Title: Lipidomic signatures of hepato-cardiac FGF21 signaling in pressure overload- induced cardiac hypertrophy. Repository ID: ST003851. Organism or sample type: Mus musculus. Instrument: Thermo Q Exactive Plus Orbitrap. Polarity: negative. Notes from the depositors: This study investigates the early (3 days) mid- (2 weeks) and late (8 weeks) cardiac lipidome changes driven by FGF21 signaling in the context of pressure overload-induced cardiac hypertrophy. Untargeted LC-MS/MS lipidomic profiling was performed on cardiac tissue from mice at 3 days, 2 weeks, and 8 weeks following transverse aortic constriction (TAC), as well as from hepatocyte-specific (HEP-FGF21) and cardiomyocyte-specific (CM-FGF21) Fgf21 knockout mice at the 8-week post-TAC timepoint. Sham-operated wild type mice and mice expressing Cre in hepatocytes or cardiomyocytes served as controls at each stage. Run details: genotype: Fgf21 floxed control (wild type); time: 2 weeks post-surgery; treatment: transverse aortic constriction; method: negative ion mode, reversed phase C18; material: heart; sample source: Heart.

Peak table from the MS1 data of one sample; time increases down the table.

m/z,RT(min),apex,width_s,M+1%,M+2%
1467.9327,15.01,1.7e5,4,86,-
759.4801,15.02,8.4e4,4,84,-
722.4721,15.03,2.3e5,6,92,-
666.6415,15.04,9.3e4,2,-,-
734.4723,15.04,7.7e4,6,98,-
842.6655,15.07,7.6e4,5,79,-
822.6296,15.10,6.4e4,2,-,-
779.5816,15.12,3.1e5,3,55,-
1433.9501,15.12,1.9e5,5,95,41
1032.8021,15.12,1.2e5,5,52,-
892.7417,15.12,1.2e5,3,66,-
481.3327,15.12,8.1e4,14,-,-
696.6522,15.14,1.4e5,4,55,-
473.2830,15.14,1.2e5,12,-,-
760.4876,15.15,4.0e5,5,95,-
879.4598,15.15,8.2e4,9,51,-
258.9009,15.15,8.1e4,7,-,-
772.4877,15.16,1.1e5,6,116,-
200.8580,15.17,3.0e5,6,-,-
918.7574,15.17,9.9e4,3,60,-
1483.9649,15.18,1.5e5,5,99,48
201.8582,15.18,7.2e4,6,-,-
187.9409,15.19,8.9e4,103,-,-
1040.8056,15.21,9.1e4,5,-,-
1443.9326,15.21,7.1e4,3,78,-
710.4714,15.22,3.3e5,3,80,-
1469.9456,15.24,3.1e5,9,-,-
1477.4246,15.24,1.4e5,7,-,-
1013.7797,15.25,1.1e5,4,80,-
1476.4223,15.26,1.3e5,7,176,-
232.9614,15.27,3.0e5,3,-,-
725.4856,15.27,2.8e5,7,-,-
1432.9363,15.27,9.9e4,3,-,-
362.1216,15.27,8.3e4,6,-,-
1418.9172,15.27,8.1e4,5,-,-
1477.9263,15.28,1.6e5,5,-,-
1478.4303,15.28,9.1e4,5,-,-
1470.9481,15.29,3.0e5,9,-,-
695.4660,15.29,9.8e4,9,-,-
849.4687,15.30,9.8e4,5,-,-
689.0620,15.30,7.4e4,4,-,-
735.9812,15.31,1.1e5,5,-,-
1155.8293,15.32,2.4e5,3,135,-
1181.8401,15.33,1.1e5,2,-,-
1168.8358,15.34,1.1e5,2,128,-
722.6673,15.35,3.7e5,4,52,-
1409.9500,15.36,1.8e5,6,90,39
152.9944,15.38,7.6e4,4,-,-
717.4800,15.38,6.5e4,7,71,-
761.4950,15.39,3.6e5,5,90,-
222.8839,15.41,3.1e5,4,-,-
355.0203,15.41,8.1e4,12,-,-
218.9879,15.43,8.5e4,6,-,-
160.9726,15.43,6.9e4,10,-,-
1461.9810,15.44,3.8e5,6,93,42
200.9972,15.44,6.8e4,11,-,-
469.0294,15.44,6.8e4,7,-,-
258.9008,15.45,1.5e5,7,18,-
609.5580,15.45,1.1e5,14,-,-
1429.9561,15.45,7.7e4,4,98,-
212.9101,15.45,7.5e4,5,-,-
246.9998,15.45,7.4e4,9,-,-
226.9944,15.45,6.9e4,10,-,-
415.0217,15.45,6.6e4,10,-,-
283.0012,15.45,6.5e4,12,-,-
473.2828,15.46,1.4e5,11,39,-
201.8581,15.46,9.7e4,7,-,-
323.0139,15.46,7.7e4,10,-,-
387.0269,15.46,7.4e4,11,-,-
383.0155,15.46,6.7e4,8,-,-
170.9863,15.46,6.5e4,9,-,-
481.3328,15.46,6.4e4,12,-,-
259.0011,15.47,1.0e5,9,-,-
291.0076,15.47,8.0e4,9,-,-
405.0172,15.47,7.4e4,10,-,-
207.1383,15.47,7.2e4,9,-,-
186.9978,15.47,6.5e4,7,-,-
373.0110,15.48,9.2e4,9,-,-
437.0233,15.48,7.4e4,10,-,-
241.0102,15.48,7.4e4,8,-,-
711.4791,15.51,1.5e5,6,92,-
1455.9648,15.53,3.9e5,5,88,55
1200.8590,15.53,1.2e5,3,-,-
1481.9821,15.54,1.7e5,5,95,49
1478.4385,15.54,1.1e5,6,113,-
920.7721,15.55,1.2e5,4,-,-
1434.9543,15.55,7.0e4,4,-,-
232.9617,15.58,3.2e5,7,-,-
1491.9483,15.58,7.4e4,6,-,-
831.4592,15.59,2.9e5,7,48,-
833.4753,15.59,2.1e5,7,55,-
736.9900,15.60,1.2e5,5,-,-
846.7563,15.61,1.1e5,4,63,-
749.9970,15.62,1.3e5,6,108,-
481.3329,15.63,8.6e4,19,-,-
749.4949,15.65,1.6e5,8,-,-
751.0049,15.66,1.2e5,5,-,-
1198.8801,15.67,2.1e5,7,90,37
1411.9664,15.67,2.1e5,7,76,44
218.9880,15.67,8.7e4,10,-,-
501.0368,15.67,8.1e4,4,-,-
762.5034,15.67,7.7e4,6,122,-
1224.8951,15.70,1.4e5,8,86,40
862.6858,15.70,1.0e5,4,-,-
224.8810,15.70,8.0e4,10,-,-
863.6895,15.72,9.0e4,4,-,-
731.4959,15.72,6.7e4,4,80,-
258.9009,15.75,1.7e5,9,22,-
212.9102,15.75,1.3e5,9,-,-
201.8582,15.75,1.3e5,9,-,-
1407.9715,15.77,3.2e5,5,104,48
1373.9501,15.77,7.7e4,6,70,-
455.0144,15.77,7.4e4,13,-,-
1433.9867,15.78,1.9e5,7,107,46
473.2830,15.78,1.3e5,11,45,-
581.5270,15.78,1.2e5,25,37,-
308.9983,15.78,8.6e4,13,-,-
351.0092,15.78,6.4e4,36,-,-
1242.9053,15.79,9.5e4,7,67,-
487.0205,15.80,7.4e4,87,-,-
1457.9838,15.81,2.9e5,5,107,58
1480.4552,15.81,6.6e4,5,114,-
712.4874,15.82,1.6e5,5,91,-
1190.3735,15.82,9.3e4,3,-,-
519.0268,15.86,7.0e4,93,-,-
833.4751,15.87,9.5e4,6,-,-
1484.0006,15.89,2.7e5,9,97,53
224.8809,15.92,1.3e5,4,-,-
1461.0036,15.93,7.0e4,25,52,-
1413.9821,15.94,1.4e5,8,73,38
1100.8280,15.96,2.0e5,7,-,-
751.5103,15.96,7.9e4,6,98,-
948.8040,15.97,1.7e5,4,79,22
1000.8355,15.97,7.5e4,3,74,-
1439.9976,15.98,2.9e5,8,87,39
1101.8313,15.99,1.2e5,8,56,-
732.5037,15.99,8.2e4,4,87,-
974.8199,16.01,2.4e5,4,83,31
1226.9105,16.03,2.1e5,8,81,35
1409.9868,16.03,1.8e5,6,84,41
1492.0284,16.03,9.9e4,6,80,-
515.0151,16.07,6.5e4,6,-,-
1436.0021,16.09,2.2e5,8,96,53
200.1185,16.09,7.1e4,78,-,-
713.9975,16.11,7.2e4,7,52,-
186.1027,16.15,2.9e5,147,-,-
1486.0172,16.15,2.2e5,7,82,44
988.8353,16.20,1.4e5,4,72,-
265.1482,16.25,8.3e4,33,-,-
340.2040,16.25,7.0e4,14,-,-
1442.0135,16.26,1.9e5,7,86,46
1415.9976,16.26,1.1e5,8,84,49
1468.0287,16.26,9.8e4,8,79,49
312.1726,16.26,9.6e4,12,-,-
325.1807,16.26,8.7e4,15,-,-
234.8196,16.28,2.9e5,7,-,-
739.5111,16.28,2.5e5,5,121,-
180.8585,16.28,1.6e5,9,-,-
673.4824,16.28,1.6e5,75,-,-
738.5035,16.28,1.6e5,4,85,-
194.9050,16.28,1.6e5,9,-,-
713.4959,16.28,1.5e5,4,113,-
752.5184,16.28,1.2e5,4,76,-
162.8413,16.28,1.2e5,6,-,-
174.8599,16.28,1.2e5,9,-,-
177.8589,16.28,1.1e5,9,-,-
162.8923,16.28,9.8e4,9,-,-
196.9006,16.28,8.5e4,6,-,-
179.8591,16.28,8.3e4,8,-,-
240.8706,16.28,7.6e4,5,-,-
216.8532,16.28,7.5e4,9,-,-
1166.8784,16.28,6.9e4,5,-,-
212.9102,16.30,3.9e5,6,-,-
216.8798,16.30,3.8e5,5,-,-
245.8947,16.30,3.3e5,4,-,-
161.9124,16.30,3.1e5,6,-,-
192.8554,16.30,3.1e5,6,-,-
170.8321,16.30,2.9e5,5,-,-
189.8605,16.30,2.5e5,6,-,-
217.8777,16.30,2.4e5,5,-,-
198.8636,16.30,2.3e5,7,-,-
167.8333,16.30,2.2e5,5,-,-
168.8351,16.30,1.8e5,6,-,-
259.9011,16.30,1.8e5,5,-,-
723.4801,16.30,1.6e5,4,103,-
159.9776,16.30,1.5e5,14,20,-
342.8558,16.30,1.4e5,6,-,-
191.8578,16.30,1.3e5,6,-,-
244.8971,16.30,1.2e5,5,-,-
202.8564,16.30,1.2e5,6,-,-
172.8291,16.30,1.2e5,6,-,-
341.8580,16.30,1.0e5,8,-,-
174.8279,16.30,8.2e4,3,-,-
220.8725,16.30,8.1e4,5,-,-
340.8602,16.30,7.6e4,5,-,-
213.8792,16.30,6.9e4,4,-,-
172.8309,16.30,6.7e4,4,-,-
193.8530,16.30,6.7e4,6,-,-
178.8578,16.32,1.2e5,8,-,-
218.8752,16.32,1.0e5,5,-,-
171.8842,16.32,7.6e4,6,-,-
976.8357,16.35,4.0e5,3,71,27
1426.9837,16.35,1.2e5,9,-,-
701.4955,16.35,1.2e5,6,80,-
1438.0181,16.37,1.1e5,7,89,44
1002.8517,16.39,1.7e5,4,61,-
1457.0322,16.42,3.0e5,11,47,18
1483.0474,16.48,1.7e5,9,46,21
199.8502,16.48,1.0e5,6,-,-
1418.0137,16.51,1.2e5,6,73,33
876.8041,16.51,9.1e4,3,78,-
990.8514,16.53,2.0e5,3,76,-
902.8204,16.53,1.2e5,5,72,-
373.0110,16.53,1.1e5,183,-,-
157.8998,16.60,1.1e5,31,-,-
235.8198,16.60,1.1e5,15,-,-
162.9126,16.60,7.6e4,15,-,-
469.0296,16.60,7.2e4,145,-,-
194.9234,16.60,7.1e4,12,-,-
204.9396,16.62,4.0e5,7,-,-
193.9258,16.62,3.9e5,9,-,-
194.8525,16.62,3.5e5,8,-,-
174.9550,16.62,3.4e5,53,-,-
218.8769,16.62,3.2e5,11,-,-
259.9011,16.62,3.2e5,33,-,-
220.8725,16.62,3.1e5,12,-,-
202.9389,16.62,2.7e5,61,-,-
201.9400,16.62,2.4e5,13,-,-
202.8564,16.62,2.4e5,31,-,-
164.8384,16.62,2.3e5,5,-,-
183.8969,16.62,2.2e5,5,-,-
293.1763,16.62,2.2e5,54,-,-
162.8413,16.62,2.1e5,6,-,-
342.8557,16.62,2.0e5,6,-,-
242.1761,16.62,1.9e5,6,-,-
174.8279,16.62,1.9e5,12,-,-
197.9624,16.62,1.8e5,5,-,-
723.4800,16.62,1.8e5,5,96,-
193.8528,16.62,1.8e5,7,-,-
206.9418,16.62,1.8e5,8,-,-
261.9143,16.62,1.8e5,5,-,-
341.8580,16.62,1.7e5,6,-,-
187.0967,16.62,1.7e5,6,-,-
256.9065,16.62,1.5e5,16,-,-
203.9402,16.62,1.5e5,12,-,-
201.1124,16.62,1.4e5,5,-,-
160.9727,16.62,1.4e5,43,-,-
173.8680,16.62,1.3e5,5,-,-
196.9007,16.62,1.3e5,5,-,-
340.8601,16.62,1.2e5,5,-,-
174.8262,16.62,1.2e5,7,-,-
173.0808,16.62,1.0e5,13,-,-
220.8324,16.62,9.7e4,79,-,-
275.1657,16.62,9.7e4,5,-,-
166.8341,16.62,9.3e4,7,-,-
727.5109,16.62,9.1e4,5,-,-
332.8273,16.62,8.7e4,7,-,-
164.8880,16.62,8.1e4,7,-,-
173.0445,16.62,8.1e4,14,-,-
175.8651,16.62,8.0e4,5,-,-
240.8707,16.62,7.8e4,7,-,-
169.8305,16.62,7.8e4,5,-,-
159.8927,16.62,7.6e4,7,-,-
206.9720,16.62,7.6e4,72,-,-
331.8294,16.62,7.4e4,6,-,-
754.0283,16.62,7.2e4,6,-,-
343.8534,16.62,6.8e4,10,-,-
198.8964,16.62,6.7e4,7,-,-
747.4798,16.62,6.5e4,3,129,-
419.0331,16.62,6.5e4,62,-,-
191.8559,16.63,2.1e5,7,-,-
159.0651,16.63,8.9e4,15,-,-
387.0269,16.63,8.8e4,34,-,-
878.5938,16.63,7.2e4,9,53,-
201.0760,16.63,7.0e4,13,-,-
229.1078,16.63,6.8e4,9,-,-
415.0217,16.63,6.8e4,53,-,-
371.0153,16.63,6.6e4,136,-,-
224.8810,16.64,1.3e5,11,-,-
355.0204,16.64,9.7e4,210,-,-
245.1030,16.64,7.7e4,11,-,-
341.0045,16.66,1.0e5,212,-,-
209.0037,16.66,7.2e4,135,-,-
1432.0281,16.68,1.4e5,8,76,43
1004.8670,16.72,2.8e5,3,64,24
156.9799,16.73,2.1e5,131,-,-
236.8167,16.73,1.5e5,13,-,-
222.8403,16.73,1.1e5,9,-,-
289.8439,16.73,7.4e4,13,-,-
916.8352,16.73,6.8e4,4,64,-
287.8469,16.74,9.3e4,6,-,-
185.9103,16.75,1.4e5,4,-,-
699.4982,16.75,6.6e4,63,-,-
723.4984,16.76,9.0e4,8,-,-
904.8361,16.86,1.9e5,3,61,-
219.8747,16.87,4.0e5,5,-,-
930.8516,16.89,1.6e5,5,69,-
332.9986,16.89,6.7e4,185,-,-
198.9035,16.91,3.8e5,47,-,-
215.8454,16.91,1.6e5,49,-,-
312.7695,16.91,1.3e5,8,-,-
316.8630,16.91,1.3e5,8,-,-
244.9531,16.91,1.1e5,9,-,-
231.8013,16.91,7.5e4,12,-,-
244.9169,16.91,7.4e4,9,-,-
276.9236,16.91,6.9e4,9,-,-
331.8295,16.91,6.6e4,7,-,-
339.0090,16.91,6.5e4,51,-,-
191.8576,16.93,3.5e5,7,-,-
218.8769,16.93,2.8e5,7,17,107
314.8661,16.93,2.8e5,9,-,-
198.9410,16.93,1.9e5,135,-,-
164.8383,16.93,1.9e5,7,-,-
342.8558,16.93,1.7e5,6,-,-
236.8167,16.93,1.7e5,7,-,-
226.9088,16.93,1.5e5,7,-,-
174.8262,16.93,1.2e5,6,-,-
314.7666,16.93,1.2e5,8,-,-
183.9257,16.93,1.1e5,7,-,-
723.4793,16.93,9.5e4,4,98,-
215.0919,16.93,9.5e4,12,-,-
332.8273,16.93,9.4e4,10,-,-
405.0172,16.93,8.3e4,133,-,-
226.8252,16.93,7.9e4,8,-,-
164.8376,16.93,7.7e4,11,-,-
340.8603,16.93,7.6e4,7,-,-
201.8472,16.93,7.5e4,9,-,-
322.7982,16.93,7.4e4,6,-,-
339.7884,16.93,7.4e4,10,-,-
200.8872,16.93,7.1e4,9,-,-
227.9066,16.93,7.0e4,18,-,-
166.8354,16.93,6.5e4,6,-,-
256.8330,16.93,6.4e4,7,-,-
197.8514,16.95,3.9e5,10,11,34
173.8813,16.95,3.7e5,7,-,-
195.8544,16.95,3.4e5,9,-,-
174.8279,16.95,2.2e5,7,-,-
162.8413,16.95,1.8e5,6,-,-
193.8529,16.95,1.8e5,6,-,-
191.8559,16.95,1.6e5,7,-,-
197.9623,16.95,1.6e5,5,-,-
213.9104,16.95,1.2e5,9,-,-
268.8758,16.95,1.1e5,7,-,-
229.8042,16.95,1.1e5,11,-,-
261.9144,16.95,1.0e5,7,-,-
235.8198,16.95,9.6e4,9,-,-
260.8991,16.95,9.1e4,7,-,-
173.8680,16.95,9.0e4,6,-,-
311.1638,16.95,8.7e4,8,-,-
251.8853,16.95,7.3e4,5,-,-
169.8303,16.95,7.2e4,6,-,-
275.1657,16.95,6.6e4,4,-,-
200.9392,16.96,1.4e5,11,-,-
209.8221,16.96,1.4e5,34,-,-
183.8969,16.96,1.3e5,5,-,-
180.8585,16.96,1.3e5,8,-,-
287.8468,16.96,1.1e5,8,-,-
224.8810,16.96,9.4e4,7,-,-
213.8650,16.96,8.3e4,7,-,-
210.9159,16.96,8.2e4,10,-,-
156.8970,16.96,7.7e4,7,-,-
241.8564,16.96,7.2e4,7,-,-
341.8850,16.97,1.6e5,11,-,-
182.9184,16.97,8.5e4,7,-,-
294.9507,16.97,7.9e4,10,-,-
674.4857,16.97,7.8e4,11,-,-
199.8503,16.98,3.1e5,67,-,-
222.8403,16.98,1.1e5,9,-,-
351.0093,16.99,7.4e4,63,-,-
337.0300,17.00,6.7e4,131,-,-
219.8323,17.02,3.8e5,86,-,-
401.8814,17.02,1.9e5,71,-,-
323.0140,17.02,8.5e4,140,-,-
918.8515,17.03,1.1e5,2,56,-
221.8293,17.04,1.2e5,75,-,-
831.6610,17.04,1.1e5,4,-,-
1476.9972,17.04,6.4e4,10,-,-
944.8665,17.05,8.7e4,3,66,-
241.0104,17.06,9.1e4,135,-,-
218.9881,17.07,1.2e5,85,-,-
273.0170,17.07,6.7e4,182,-,-
277.8749,17.12,2.3e5,76,24,-
790.5401,17.14,6.5e4,9,-,-
402.8815,17.17,7.5e4,33,-,-
932.8675,17.19,2.7e5,3,67,20
958.8825,17.20,9.0e4,7,80,-
391.0020,17.20,7.6e4,174,-,-
186.9979,17.20,7.4e4,87,-,-
180.8585,17.24,8.4e4,6,-,-
247.8923,17.25,3.7e5,65,-,-
218.8753,17.25,3.6e5,7,-,-
167.8333,17.25,3.5e5,6,-,-
191.8576,17.25,2.7e5,6,-,-
217.9005,17.25,2.0e5,7,-,-
183.9257,17.25,1.7e5,4,-,-
164.8384,17.25,1.4e5,6,-,-
162.8413,17.25,1.2e5,7,-,-
185.9102,17.25,1.2e5,5,-,-
249.8920,17.25,9.1e4,52,-,-
222.8403,17.25,9.1e4,7,-,-
